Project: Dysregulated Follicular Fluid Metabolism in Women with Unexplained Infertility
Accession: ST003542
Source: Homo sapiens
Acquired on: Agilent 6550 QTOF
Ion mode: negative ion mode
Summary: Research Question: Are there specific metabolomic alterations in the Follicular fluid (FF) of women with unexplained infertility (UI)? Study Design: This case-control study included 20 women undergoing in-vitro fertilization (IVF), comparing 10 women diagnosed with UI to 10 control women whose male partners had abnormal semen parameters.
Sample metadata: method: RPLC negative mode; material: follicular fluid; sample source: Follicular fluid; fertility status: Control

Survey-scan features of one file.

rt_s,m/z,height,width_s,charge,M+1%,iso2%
398,448.296,5.8e3,27,1,32,-
401,431.173,8.1e3,30,-,-,-
401,411.175,5.9e3,63,-,-,-
403,421.145,2.9e4,28,1,21,31
405,370.168,5.4e4,45,-,-,-
405,185.869,8.4e3,203,-,-,-
406,164.831,1.6e4,424,1,4,14
406,427.117,1.5e4,58,-,-,-
406,600.376,4.4e3,10,1,39,33
408,449.163,1.2e4,33,1,31,37
409,369.166,2.9e5,46,-,-,-
409,429.120,5.8e3,43,1,25,-
409,437.128,4.7e3,33,1,30,44
410,371.164,1.6e4,45,1,18,5
410,187.866,5.0e3,207,-,-,-
418,509.264,8.8e3,29,1,31,-
421,162.834,4.8e4,424,-,-,-
421,511.279,1.7e4,30,1,30,-
421,481.259,9.4e3,26,-,-,-
421,415.205,8.2e3,49,1,31,14
426,713.460,4.3e3,13,-,-,-
431,160.837,5.1e4,424,-,-,-
431,447.124,6.2e3,42,1,26,-
434,313.229,4.3e3,46,1,21,-
438,487.288,1.0e4,36,1,28,-
440,643.231,1.2e5,29,1,30,31
440,653.258,1.3e4,32,1,43,11
440,495.321,8.4e3,19,-,-,-
443,607.253,1.5e4,32,1,40,11
443,495.283,1.0e4,22,-,-,-
446,546.283,8.0e3,35,1,27,40
446,469.289,5.2e3,54,-,-,-
450,496.291,7.2e3,32,-,-,-
452,493.304,1.2e4,23,1,32,-
455,448.298,1.1e5,29,1,26,5
455,506.253,9.1e3,29,-,-,-
458,483.278,1.1e5,33,1,30,37
458,397.194,1.1e5,45,1,21,-
458,481.267,2.9e4,37,1,26,-
458,415.274,1.8e4,33,1,31,-
